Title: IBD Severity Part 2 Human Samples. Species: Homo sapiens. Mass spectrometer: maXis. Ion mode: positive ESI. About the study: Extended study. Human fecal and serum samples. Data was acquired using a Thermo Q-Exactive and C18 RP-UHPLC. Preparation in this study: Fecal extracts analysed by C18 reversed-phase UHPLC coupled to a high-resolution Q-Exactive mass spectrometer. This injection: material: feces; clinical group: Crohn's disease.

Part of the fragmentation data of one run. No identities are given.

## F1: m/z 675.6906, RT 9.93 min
# m/z (Th) | Abundance
83.085 | 36
97.101 | 43
109.101 | 35
111.116 | 38
114.091 | 29
135.117 | 35
149.132 | 31
240.233 | 29
303.305 | 94
304.309 | 36
321.315 | 249
322.318 | 63
338.341 | 1000
339.344 | 267

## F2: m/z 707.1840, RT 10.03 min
# m/z (Th) | Abundance
123.041 | 600
223.056 | 480
299.066 | 552
300.807 | 600
355.070 | 488
356.070 | 1000
357.059 | 680
358.073 | 512
371.109 | 712
494.967 | 456
507.680 | 488
607.391 | 920

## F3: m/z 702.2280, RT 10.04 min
# m/z (Th) | Abundance
223.062 | 842
281.049 | 357
285.009 | 392
299.061 | 254
343.019 | 232
355.071 | 1000
356.072 | 551
357.072 | 569
359.029 | 416
360.032 | 247
371.103 | 337
372.106 | 324
373.105 | 236
429.084 | 328

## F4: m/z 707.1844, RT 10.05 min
# m/z (Th) | Abundance
73.049 | 314
223.071 | 285
225.060 | 473
282.050 | 278
285.009 | 516
287.004 | 258
299.063 | 622
355.075 | 381
356.073 | 927
357.071 | 1000
359.026 | 331
361.022 | 348
372.099 | 361
607.392 | 510

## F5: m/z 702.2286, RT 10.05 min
# m/z (Th) | Abundance
223.062 | 478
224.066 | 198
281.051 | 243
285.012 | 190
297.083 | 162
299.062 | 405
355.071 | 1000
356.074 | 347
357.075 | 216
359.028 | 413
360.028 | 209
371.100 | 472
429.090 | 288
430.093 | 156

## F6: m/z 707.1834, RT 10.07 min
# m/z (Th) | Abundance
80.949 | 528
184.888 | 328
223.062 | 383
225.062 | 404
299.065 | 834
301.066 | 434
355.067 | 1000
356.077 | 630
357.062 | 1000
361.025 | 685
370.712 | 315
373.098 | 838
551.339 | 341
607.385 | 456

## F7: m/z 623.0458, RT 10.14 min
# m/z (Th) | Abundance
331.953 | 117
351.960 | 71
353.961 | 62
373.968 | 61
393.972 | 220
415.975 | 138
455.989 | 197
457.981 | 99
475.997 | 186
477.993 | 486
478.991 | 63
540.007 | 1000
541.008 | 116
558.018 | 399

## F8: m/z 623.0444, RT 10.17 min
# m/z (Th) | Abundance
80.947 | 54
125.992 | 76
331.952 | 74
351.960 | 66
393.970 | 152
413.977 | 140
415.975 | 149
455.983 | 164
457.980 | 82
475.996 | 208
477.990 | 311
540.007 | 1000
541.006 | 124
558.017 | 386

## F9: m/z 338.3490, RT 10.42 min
# m/z (Th) | Abundance
69.070 | 644
81.069 | 328
83.085 | 1000
93.070 | 268
95.085 | 701
97.066 | 427
97.100 | 513
100.076 | 285
107.085 | 463
109.101 | 366
111.116 | 286
114.091 | 279
121.101 | 432
135.117 | 447

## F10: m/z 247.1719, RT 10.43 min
# m/z (Th) | Abundance
67.044 | 41
76.933 | 41
83.061 | 66
107.061 | 135
124.085 | 1000
125.090 | 75
148.088 | 209
149.092 | 42
165.116 | 49
212.880 | 87

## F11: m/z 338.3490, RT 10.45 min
# m/z (Th) | Abundance
69.069 | 296
83.085 | 1000
93.071 | 467
95.085 | 552
97.064 | 516
97.101 | 499
100.075 | 420
107.085 | 284
109.100 | 515
111.081 | 358
121.102 | 345
125.096 | 251
135.116 | 294
149.133 | 291

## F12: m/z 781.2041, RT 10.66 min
# m/z (Th) | Abundance
80.948 | 425
149.042 | 238
281.049 | 461
299.062 | 546
300.068 | 310
355.071 | 1000
356.068 | 924
357.070 | 762
358.070 | 564
359.026 | 308
361.031 | 254
373.105 | 240
430.079 | 270
431.079 | 292

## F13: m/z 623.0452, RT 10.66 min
# m/z (Th) | Abundance
290.927 | 64
331.951 | 92
393.973 | 92
395.966 | 60
413.978 | 131
415.977 | 63
455.986 | 126
475.996 | 212
477.987 | 310
478.987 | 86
540.006 | 1000
541.009 | 129
558.012 | 294
559.015 | 90

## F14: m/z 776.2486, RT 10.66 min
# m/z (Th) | Abundance
223.065 | 360
281.052 | 208
285.005 | 200
297.082 | 197
299.059 | 381
300.066 | 208
355.067 | 1000
356.068 | 336
357.067 | 183
359.028 | 444
371.100 | 654
372.104 | 267
429.091 | 228
445.118 | 242

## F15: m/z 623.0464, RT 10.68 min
# m/z (Th) | Abundance
125.990 | 59
333.953 | 57
353.960 | 50
391.971 | 48
393.968 | 262
413.974 | 107
415.976 | 121
455.987 | 76
457.985 | 66
475.997 | 178
477.990 | 295
540.004 | 1000
541.010 | 168
558.016 | 302

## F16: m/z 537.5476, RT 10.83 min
# m/z (Th) | Abundance
80.947 | 66
281.294 | 118
282.281 | 1000
283.283 | 231
299.305 | 93
318.791 | 233
336.801 | 144
337.814 | 77
354.813 | 84
363.793 | 164
381.803 | 246
382.810 | 62
408.785 | 134
426.797 | 195

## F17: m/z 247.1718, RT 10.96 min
# m/z (Th) | Abundance
66.033 | 31
80.950 | 61
83.060 | 121
107.059 | 64
124.087 | 1000
125.090 | 65
148.087 | 234
149.090 | 36
165.112 | 47

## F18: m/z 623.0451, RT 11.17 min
# m/z (Th) | Abundance
123.042 | 71
226.951 | 121
311.948 | 77
332.934 | 82
393.970 | 209
413.982 | 102
415.970 | 152
455.986 | 252
457.987 | 82
475.996 | 114
477.992 | 372
540.006 | 1000
541.013 | 133
558.013 | 234

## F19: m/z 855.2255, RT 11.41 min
# m/z (Th) | Abundance
64.976 | 361
216.922 | 665
218.923 | 665
225.046 | 367
226.945 | 497
266.846 | 440
300.065 | 440
341.207 | 361
355.067 | 827
356.073 | 1000
357.066 | 848
372.104 | 686
373.097 | 827
430.085 | 419

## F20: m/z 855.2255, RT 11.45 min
# m/z (Th) | Abundance
80.947 | 453
216.927 | 529
223.061 | 906
226.951 | 659
300.062 | 386
342.018 | 386
355.066 | 1000
356.071 | 691
357.065 | 664
361.020 | 516
371.101 | 946
372.107 | 574
420.888 | 543
429.088 | 399

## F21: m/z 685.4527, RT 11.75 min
# m/z (Th) | Abundance
64.976 | 272
158.961 | 348
161.017 | 310
200.953 | 348
216.921 | 1000
218.920 | 228
226.955 | 500
284.912 | 214
288.911 | 224
330.845 | 255
355.076 | 345
478.946 | 207
552.172 | 207

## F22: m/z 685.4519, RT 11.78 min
# m/z (Th) | Abundance
90.976 | 555
190.970 | 218
193.087 | 224
197.078 | 296
200.957 | 178
205.088 | 184
206.894 | 535
216.922 | 1000
226.953 | 609
258.910 | 167
330.864 | 207
486.969 | 216
519.265 | 187

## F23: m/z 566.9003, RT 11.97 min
# m/z (Th) | Abundance
158.966 | 177
179.068 | 55
181.084 | 92
200.953 | 96
216.924 | 63
226.952 | 1000
265.105 | 65
279.153 | 58
310.310 | 86
339.138 | 80
362.923 | 106
430.914 | 58
564.637 | 66
565.237 | 95

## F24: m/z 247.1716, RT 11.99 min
# m/z (Th) | Abundance
66.034 | 19
83.060 | 75
107.060 | 162
124.087 | 1000
125.089 | 76
126.092 | 22
145.969 | 23
148.086 | 146
149.092 | 19
165.115 | 47

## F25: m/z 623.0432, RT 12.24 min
# m/z (Th) | Abundance
80.948 | 116
90.977 | 290
158.963 | 207
216.921 | 307
226.950 | 486
284.887 | 88
331.950 | 111
413.972 | 139
415.973 | 194
455.990 | 237
477.988 | 182
540.009 | 924
558.019 | 207
623.034 | 1000

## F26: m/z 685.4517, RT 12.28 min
# m/z (Th) | Abundance
148.987 | 211
158.963 | 658
216.922 | 658
218.919 | 222
226.949 | 1000
280.895 | 371
331.194 | 229
346.907 | 262

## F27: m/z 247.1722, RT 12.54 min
# m/z (Th) | Abundance
83.060 | 62
107.061 | 118
124.087 | 1000
125.068 | 20
125.091 | 36
135.972 | 16
148.087 | 211
149.086 | 15
165.114 | 33

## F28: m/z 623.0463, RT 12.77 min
# m/z (Th) | Abundance
80.947 | 112
90.976 | 225
125.988 | 116
200.955 | 102
216.921 | 487
226.951 | 601
247.930 | 128
393.973 | 171
413.981 | 122
457.980 | 100
475.997 | 322
477.987 | 339
540.002 | 1000
558.016 | 605

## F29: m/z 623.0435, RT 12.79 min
# m/z (Th) | Abundance
90.978 | 120
158.964 | 276
216.921 | 331
226.951 | 598
280.894 | 102
331.943 | 100
393.965 | 131
413.981 | 158
455.994 | 200
475.997 | 202
477.994 | 193
540.002 | 1000
541.012 | 101
558.014 | 356

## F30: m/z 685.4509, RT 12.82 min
# m/z (Th) | Abundance
80.948 | 261
106.966 | 169
132.990 | 189
158.962 | 284
200.961 | 150
206.896 | 178
216.923 | 1000
218.918 | 353
226.951 | 847
243.941 | 148
251.130 | 157
342.865 | 178
389.757 | 155
399.203 | 150

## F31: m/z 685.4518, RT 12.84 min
# m/z (Th) | Abundance
80.948 | 176
158.965 | 132
216.922 | 445
218.918 | 137
226.950 | 1000
227.958 | 135
297.283 | 132
300.073 | 137
385.184 | 169

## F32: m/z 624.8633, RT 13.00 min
# m/z (Th) | Abundance
90.976 | 26
158.963 | 52
200.953 | 50
216.922 | 62
218.919 | 82
226.951 | 93
227.956 | 19
289.945 | 23
393.972 | 27
478.001 | 32
540.006 | 175
558.019 | 46
622.031 | 1000
623.032 | 210

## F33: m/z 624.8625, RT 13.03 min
# m/z (Th) | Abundance
90.976 | 25
158.965 | 53
200.953 | 17
216.923 | 88
218.918 | 23
226.952 | 100
415.974 | 21
455.980 | 35
475.990 | 21
477.989 | 71
540.006 | 91
558.021 | 34
622.028 | 1000
623.035 | 167

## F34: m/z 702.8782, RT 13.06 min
# m/z (Th) | Abundance
90.977 | 67
158.964 | 306
216.923 | 110
226.951 | 1000
227.954 | 39
248.875 | 51
292.968 | 45
294.941 | 52
298.968 | 31
362.929 | 99
366.177 | 32
426.842 | 32
430.913 | 76

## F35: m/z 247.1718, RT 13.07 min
# m/z (Th) | Abundance
66.034 | 26
83.060 | 94
107.060 | 124
108.063 | 11
124.087 | 1000
125.091 | 54
148.086 | 153
149.092 | 17
165.114 | 36

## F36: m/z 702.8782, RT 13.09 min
# m/z (Th) | Abundance
80.948 | 30
90.976 | 38
158.963 | 208
200.952 | 50
216.921 | 46
218.919 | 28
226.952 | 1000
227.955 | 45
294.935 | 53
295.939 | 31
352.893 | 42
362.924 | 153
369.020 | 25
430.916 | 64

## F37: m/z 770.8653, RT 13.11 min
# m/z (Th) | Abundance
90.976 | 29
158.965 | 56
200.953 | 34
218.922 | 65
226.951 | 1000
294.938 | 104
336.921 | 29
362.927 | 288
401.993 | 31
404.914 | 32
430.916 | 188
432.040 | 29
514.824 | 31

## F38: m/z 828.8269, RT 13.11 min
# m/z (Th) | Abundance
158.963 | 196
200.954 | 80
216.922 | 246
218.916 | 89
226.952 | 1000
284.908 | 84
352.902 | 376
354.890 | 125
362.926 | 309
420.884 | 323
422.879 | 103
430.918 | 174
488.871 | 95
556.855 | 85

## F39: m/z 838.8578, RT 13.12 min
# m/z (Th) | Abundance
90.976 | 45
158.960 | 65
200.954 | 38
216.922 | 41
226.952 | 1000
294.937 | 120
362.927 | 531
363.932 | 48
378.919 | 37
430.915 | 650
431.922 | 34
498.904 | 89
566.893 | 115
634.879 | 58

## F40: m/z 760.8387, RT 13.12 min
# m/z (Th) | Abundance
101.071 | 74
200.953 | 103
216.921 | 249
218.920 | 50
226.950 | 1000
294.937 | 83
336.920 | 49
352.896 | 395
354.893 | 216
362.928 | 185
420.887 | 401
422.895 | 74
430.910 | 112
757.187 | 47

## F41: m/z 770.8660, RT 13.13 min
# m/z (Th) | Abundance
90.976 | 39
158.964 | 143
200.954 | 79
216.922 | 47
218.917 | 35
226.951 | 1000
227.955 | 28
242.937 | 40
294.944 | 47
352.896 | 44
362.926 | 365
364.946 | 27
430.910 | 233
498.903 | 68

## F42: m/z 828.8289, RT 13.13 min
# m/z (Th) | Abundance
158.964 | 202
216.923 | 204
218.919 | 174
226.951 | 1000
284.914 | 77
352.897 | 237
354.894 | 70
362.925 | 168
420.887 | 441
422.883 | 108
430.916 | 176
488.872 | 248
556.866 | 103
624.855 | 62

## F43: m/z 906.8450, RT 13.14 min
# m/z (Th) | Abundance
124.088 | 174
158.965 | 209
200.951 | 86
226.952 | 1000
243.940 | 66
247.168 | 250
294.942 | 90
362.927 | 623
430.912 | 716
431.920 | 84
498.900 | 310
566.891 | 205
634.874 | 133
702.867 | 78

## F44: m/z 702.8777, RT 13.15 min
# m/z (Th) | Abundance
90.975 | 62
158.964 | 264
200.953 | 50
226.952 | 1000
227.956 | 45
228.959 | 36
292.959 | 16
294.941 | 91
362.927 | 242
364.933 | 15
420.885 | 13
430.909 | 108
498.900 | 18
558.955 | 13

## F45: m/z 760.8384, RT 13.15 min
# m/z (Th) | Abundance
90.977 | 111
158.964 | 198
200.953 | 81
216.923 | 350
218.920 | 62
226.952 | 1000
294.937 | 76
352.900 | 328
354.893 | 117
362.924 | 216
420.884 | 281
422.880 | 83
430.914 | 136
488.873 | 65

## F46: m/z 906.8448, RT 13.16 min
# m/z (Th) | Abundance
124.086 | 82
158.966 | 83
226.952 | 722
247.168 | 211
294.937 | 117
336.923 | 61
362.926 | 614
430.914 | 1000
431.913 | 79
498.904 | 381
566.893 | 162
634.877 | 145
702.874 | 86
770.848 | 76

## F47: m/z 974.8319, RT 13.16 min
# m/z (Th) | Abundance
158.961 | 93
226.952 | 655
242.932 | 63
294.938 | 148
362.930 | 398
430.915 | 1000
431.919 | 110
498.902 | 402
566.889 | 499
608.875 | 62
634.878 | 224
702.866 | 203
770.847 | 85
838.837 | 76

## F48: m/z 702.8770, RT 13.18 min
# m/z (Th) | Abundance
90.975 | 31
158.965 | 139
216.925 | 31
226.951 | 1000
227.954 | 49
294.940 | 77
296.868 | 20
310.930 | 17
362.926 | 264
363.933 | 17
364.924 | 17
430.912 | 124
431.921 | 20
498.901 | 17

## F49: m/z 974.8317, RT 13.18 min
# m/z (Th) | Abundance
158.963 | 179
174.939 | 104
226.952 | 741
242.924 | 77
294.942 | 150
362.926 | 499
430.914 | 1000
498.899 | 542
566.890 | 579
568.887 | 69
634.870 | 234
702.859 | 265
770.850 | 128
838.838 | 71

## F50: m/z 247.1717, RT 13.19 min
# m/z (Th) | Abundance
66.034 | 52
83.060 | 103
107.060 | 105
124.087 | 1000
125.090 | 58
148.087 | 146
149.091 | 15
165.114 | 30

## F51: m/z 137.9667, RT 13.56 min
# m/z (Th) | Abundance
67.935 | 1000
72.938 | 50
83.930 | 126
84.938 | 169
99.948 | 78
101.941 | 97
102.948 | 53

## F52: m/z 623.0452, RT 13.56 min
# m/z (Th) | Abundance
289.946 | 43
331.952 | 80
351.957 | 46
353.957 | 51
393.971 | 179
413.978 | 102
415.974 | 108
455.988 | 150
475.995 | 162
477.987 | 313
540.006 | 1000
541.009 | 109
558.017 | 269
559.015 | 44

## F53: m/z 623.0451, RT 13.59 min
# m/z (Th) | Abundance
331.956 | 77
351.961 | 48
373.964 | 50
393.970 | 191
413.977 | 105
415.972 | 122
455.987 | 202
457.988 | 70
475.996 | 140
477.989 | 333
478.990 | 51
540.006 | 1000
541.006 | 123
558.016 | 323
